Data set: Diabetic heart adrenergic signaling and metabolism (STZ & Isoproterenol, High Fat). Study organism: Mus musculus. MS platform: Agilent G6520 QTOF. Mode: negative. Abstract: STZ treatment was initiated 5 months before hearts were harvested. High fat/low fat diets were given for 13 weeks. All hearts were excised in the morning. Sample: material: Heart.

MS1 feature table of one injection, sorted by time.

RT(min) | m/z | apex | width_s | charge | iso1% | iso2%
12.19 | 488.281 | 6.2e2 | 23 | - | - | -
12.21 | 199.805 | 1.0e3 | 31 | - | - | -
12.21 | 529.288 | 8.5e2 | 45 | - | - | -
12.21 | 250.981 | 5.9e2 | 10 | - | - | -
12.23 | 991.948 | 9.5e2 | 16 | - | - | -
12.23 | 192.070 | 7.0e2 | 14 | - | - | -
12.23 | 513.285 | 6.7e2 | 17 | - | - | -
12.26 | 489.285 | 1.1e3 | 9 | - | - | -
12.26 | 289.064 | 8.2e2 | 24 | - | - | -
12.26 | 261.128 | 6.2e2 | 14 | - | - | -
12.26 | 155.947 | 5.8e2 | 14 | - | - | -
12.29 | 515.281 | 8.7e2 | 19 | - | - | -
12.29 | 637.208 | 7.1e2 | 28 | - | - | -
12.33 | 276.050 | 9.0e2 | 7 | - | - | -
12.33 | 257.820 | 6.3e2 | 29 | - | - | -
12.33 | 402.138 | 6.0e2 | 14 | - | - | -
12.34 | 470.257 | 1.3e3 | 105 | - | - | -
12.34 | 461.277 | 1.1e3 | 57 | - | - | -
12.34 | 268.904 | 7.1e2 | 14 | - | - | -
12.34 | 390.131 | 6.5e2 | 14 | - | - | -
12.34 | 248.045 | 6.5e2 | 18 | - | - | -
12.36 | 339.039 | 7.6e2 | 12 | - | - | -
12.36 | 503.275 | 6.5e2 | 10 | - | - | -
12.36 | 177.034 | 6.1e2 | 8 | - | - | -
12.36 | 388.138 | 5.9e2 | 7 | - | - | -
12.36 | 515.286 | 5.9e2 | 4 | - | - | -
12.38 | 470.261 | 8.8e2 | 6 | - | - | -
12.38 | 488.273 | 7.0e2 | 15 | - | - | -
12.38 | 391.282 | 6.5e2 | 13 | - | - | -
12.38 | 673.370 | 6.4e2 | 11 | - | - | -
12.38 | 310.903 | 6.1e2 | 26 | - | - | -
12.39 | 256.238 | 5.6e2 | 6 | - | - | -
12.41 | 421.228 | 1.1e3 | 61 | - | - | -
12.43 | 275.106 | 6.7e2 | 8 | - | - | -
12.43 | 603.961 | 6.6e2 | 24 | - | - | -
12.43 | 502.267 | 5.7e2 | 10 | - | - | -
12.44 | 211.079 | 6.5e2 | 12 | - | - | -
12.44 | 261.055 | 6.1e2 | 13 | - | - | -
12.48 | 195.906 | 1.2e3 | 65 | - | - | -
12.48 | 501.269 | 8.4e2 | 14 | - | - | -
12.49 | 489.277 | 1.2e3 | 21 | - | - | -
12.49 | 255.824 | 7.7e2 | 59 | - | - | -
12.49 | 233.042 | 7.4e2 | 21 | - | - | -
12.49 | 329.094 | 6.2e2 | 55 | - | - | -
12.51 | 447.271 | 1.1e3 | 47 | - | - | -
12.51 | 421.226 | 9.5e2 | 7 | - | - | -
12.51 | 475.293 | 7.4e2 | 23 | - | - | -
12.53 | 312.909 | 7.1e2 | 31 | - | - | -
12.53 | 391.286 | 7.0e2 | 10 | - | - | -
12.53 | 192.069 | 6.7e2 | 23 | - | - | -
12.53 | 146.029 | 5.6e2 | 18 | - | - | -
12.54 | 519.110 | 7.6e2 | 18 | - | - | -
12.54 | 268.900 | 7.2e2 | 33 | - | - | -
12.56 | 219.846 | 9.7e2 | 93 | - | - | -
12.56 | 176.981 | 6.7e2 | 11 | - | - | -
12.56 | 274.883 | 6.6e2 | 10 | - | - | -
12.56 | 172.832 | 5.6e2 | 61 | - | - | -
12.58 | 276.050 | 9.6e2 | 36 | - | - | -
12.58 | 221.845 | 7.1e2 | 9 | - | - | -
12.58 | 673.364 | 6.9e2 | 51 | - | - | -
12.63 | 347.090 | 1.1e3 | 91 | - | - | -
12.63 | 435.277 | 7.1e2 | 13 | - | - | -
12.63 | 486.255 | 6.1e2 | 14 | - | - | -
12.64 | 138.941 | 8.0e2 | 53 | - | - | -
12.64 | 211.079 | 6.8e2 | 6 | - | - | -
12.64 | 285.095 | 6.1e2 | 5 | - | - | -
12.66 | 176.985 | 6.2e2 | 12 | - | - | -
12.68 | 155.947 | 6.6e2 | 34 | - | - | -
12.69 | 459.305 | 6.2e2 | 26 | - | - | -
12.69 | 268.904 | 6.0e2 | 10 | - | - | -
12.71 | 391.281 | 7.5e2 | 14 | - | - | -
12.71 | 250.981 | 7.0e2 | 21 | - | - | -
12.71 | 326.028 | 6.0e2 | 7 | - | - | -
12.71 | 448.276 | 5.7e2 | 15 | - | - | -
12.72 | 135.894 | 6.9e2 | 10 | - | - | -
12.72 | 310.902 | 6.1e2 | 20 | - | - | -
12.74 | 503.277 | 8.9e2 | 12 | - | - | -
12.74 | 275.107 | 7.8e2 | 14 | - | - | -
12.74 | 263.007 | 7.2e2 | 14 | - | - | -
12.74 | 472.251 | 6.8e2 | 7 | - | - | -
12.74 | 693.974 | 6.8e2 | 85 | - | - | -
12.74 | 257.925 | 6.5e2 | 25 | - | - | -
12.74 | 329.097 | 6.2e2 | 10 | - | - | -
12.76 | 442.132 | 8.1e2 | 7 | - | - | -
12.76 | 297.824 | 8.1e2 | 27 | - | - | -
12.76 | 529.294 | 6.9e2 | 4 | - | - | -
12.77 | 432.263 | 6.1e2 | 4 | - | - | -
12.79 | 199.806 | 1.0e3 | 114 | - | - | -
12.81 | 312.906 | 7.1e2 | 8 | - | - | -
12.82 | 461.271 | 1.2e3 | 10 | 1 | 33 | -
12.82 | 489.284 | 1.1e3 | 28 | - | - | -
12.82 | 473.276 | 6.4e2 | 18 | - | - | -
12.82 | 270.897 | 5.9e2 | 8 | - | - | -
12.86 | 156.947 | 6.1e2 | 24 | - | - | -
12.86 | 120.039 | 5.9e2 | 14 | - | - | -
12.87 | 617.350 | 5.8e2 | 5 | 1 | 56 | -
12.87 | 192.910 | 5.7e2 | 25 | - | - | -
12.91 | 475.300 | 7.1e2 | 16 | - | - | -
12.92 | 472.252 | 6.5e2 | 13 | - | - | -
12.92 | 275.103 | 6.0e2 | 21 | - | - | -
12.94 | 116.073 | 7.9e2 | 30 | - | - | -
12.94 | 488.278 | 7.6e2 | 8 | - | - | -
12.94 | 364.893 | 5.8e2 | 10 | - | - | -
12.99 | 432.264 | 6.4e2 | 29 | - | - | -
13.01 | 391.279 | 7.8e2 | 20 | - | - | -
13.01 | 208.071 | 6.6e2 | 24 | - | - | -
13.01 | 177.034 | 5.7e2 | 6 | - | - | -
13.02 | 339.034 | 1.0e3 | 60 | - | - | -
13.02 | 519.109 | 7.6e2 | 39 | - | - | -
13.02 | 404.234 | 6.6e2 | 11 | - | - | -
13.02 | 285.097 | 5.8e2 | 19 | - | - | -
13.02 | 273.886 | 5.6e2 | 27 | - | - | -
13.04 | 336.899 | 7.8e2 | 15 | - | - | -
13.06 | 442.136 | 8.9e2 | 22 | - | - | -
13.06 | 257.928 | 5.8e2 | 18 | - | - | -
13.07 | 211.080 | 7.5e2 | 11 | - | - | -
13.07 | 515.286 | 7.0e2 | 5 | - | - | -
13.09 | 416.270 | 1.0e3 | 31 | - | - | -
13.09 | 173.958 | 1.0e3 | 85 | - | - | -
13.09 | 132.868 | 8.4e2 | 66 | - | - | -
13.09 | 176.983 | 7.5e2 | 28 | - | - | -
13.09 | 274.882 | 6.8e2 | 45 | - | - | -
13.11 | 195.031 | 6.7e2 | 42 | - | - | -
13.11 | 473.276 | 6.1e2 | 8 | - | - | -
13.12 | 617.352 | 7.7e2 | 13 | - | - | -
13.12 | 475.291 | 6.6e2 | 19 | - | - | -
13.12 | 486.256 | 6.4e2 | 31 | - | - | -
13.12 | 221.845 | 5.8e2 | 19 | - | - | -
13.14 | 289.070 | 7.7e2 | 23 | - | - | -
13.14 | 389.123 | 5.7e2 | 30 | - | - | -
13.16 | 435.281 | 8.0e2 | 38 | - | - | -
13.19 | 257.820 | 7.9e2 | 51 | - | - | -
13.19 | 448.272 | 7.1e2 | 26 | - | - | -
13.19 | 637.351 | 6.2e2 | 15 | - | - | -
13.19 | 135.896 | 5.6e2 | 14 | - | - | -
13.24 | 170.833 | 6.7e2 | 43 | - | - | -
13.24 | 617.343 | 6.5e2 | 14 | - | - | -
13.24 | 221.840 | 6.4e2 | 19 | - | - | -
13.24 | 299.819 | 6.1e2 | 16 | - | - | -
13.24 | 444.233 | 5.7e2 | 17 | - | - | -
13.27 | 174.955 | 1.2e3 | 49 | - | - | -
13.27 | 176.046 | 1.1e3 | 61 | - | - | -
13.27 | 462.272 | 6.9e2 | 12 | - | - | -
13.29 | 983.989 | 1.1e3 | 17 | - | - | -
13.29 | 257.926 | 6.8e2 | 7 | - | - | -
13.29 | 276.049 | 6.8e2 | 5 | - | - | -
13.31 | 607.380 | 6.5e2 | 40 | - | - | -
13.32 | 991.952 | 8.7e2 | 157 | - | - | -
13.34 | 488.281 | 8.9e2 | 42 | - | - | -
13.34 | 312.908 | 8.4e2 | 37 | - | - | -
13.34 | 617.352 | 5.9e2 | 9 | - | - | -
13.34 | 699.380 | 5.8e2 | 18 | - | - | -
13.35 | 473.284 | 7.9e2 | 18 | - | - | -
13.37 | 336.899 | 8.5e2 | 18 | - | - | -
13.37 | 364.890 | 7.7e2 | 62 | - | - | -
13.37 | 263.007 | 6.7e2 | 8 | - | - | -
13.40 | 501.265 | 9.7e2 | 65 | - | - | -
13.40 | 310.900 | 9.2e2 | 6 | 1 | 35 | -
13.40 | 155.948 | 5.6e2 | 23 | - | - | -
13.42 | 515.284 | 8.5e2 | 21 | - | - | -
13.44 | 255.823 | 8.2e2 | 45 | - | - | -
13.44 | 176.981 | 7.1e2 | 10 | - | - | -
13.44 | 444.242 | 6.8e2 | 17 | - | - | -
13.44 | 177.037 | 6.7e2 | 17 | - | - | -
13.44 | 235.920 | 6.0e2 | 15 | - | - | -
13.44 | 472.254 | 5.7e2 | 25 | - | - | -
13.45 | 421.229 | 1.2e3 | 30 | - | - | -
13.45 | 174.060 | 7.9e2 | 71 | - | - | -
13.47 | 195.906 | 1.2e3 | 41 | - | - | -
13.47 | 327.025 | 1.1e3 | 61 | - | - | -
13.47 | 211.074 | 6.7e2 | 7 | - | - | -
13.47 | 462.272 | 6.3e2 | 7 | - | - | -
13.49 | 517.281 | 7.0e2 | 29 | - | - | -
13.52 | 443.135 | 1.2e3 | 23 | - | - | -
13.52 | 473.278 | 8.4e2 | 15 | - | - | -
13.52 | 195.033 | 7.8e2 | 39 | - | - | -
13.52 | 120.037 | 7.3e2 | 8 | - | - | -
13.52 | 391.276 | 7.0e2 | 5 | - | - | -
13.54 | 299.820 | 7.9e2 | 7 | - | - | -
13.55 | 449.290 | 9.3e2 | 71 | - | - | -
13.55 | 405.158 | 9.0e2 | 56 | - | - | -
13.55 | 673.364 | 8.3e2 | 18 | - | - | -
13.55 | 513.294 | 7.3e2 | 88 | - | - | -
13.55 | 276.046 | 6.1e2 | 12 | - | - | -
13.57 | 287.912 | 1.2e3 | 81 | - | - | -
13.57 | 519.118 | 7.1e2 | 7 | - | - | -
13.59 | 470.261 | 7.2e2 | 11 | - | - | -
13.59 | 314.905 | 6.5e2 | 18 | - | - | -
13.60 | 289.911 | 7.2e2 | 36 | - | - | -
13.62 | 273.886 | 6.0e2 | 18 | - | - | -
13.65 | 263.009 | 1.1e3 | 18 | - | - | -
13.65 | 347.091 | 7.6e2 | 20 | - | - | -
13.65 | 259.921 | 6.7e2 | 20 | - | - | -
13.67 | 306.074 | 6.5e2 | 16 | - | - | -
13.67 | 486.250 | 6.1e2 | 21 | - | - | -
13.67 | 192.068 | 6.1e2 | 13 | - | - | -
13.67 | 290.906 | 5.9e2 | 55 | - | - | -
13.69 | 491.264 | 6.8e2 | 10 | - | - | -
13.70 | 529.288 | 6.6e2 | 23 | - | - | -
13.70 | 299.823 | 5.9e2 | 7 | - | - | -
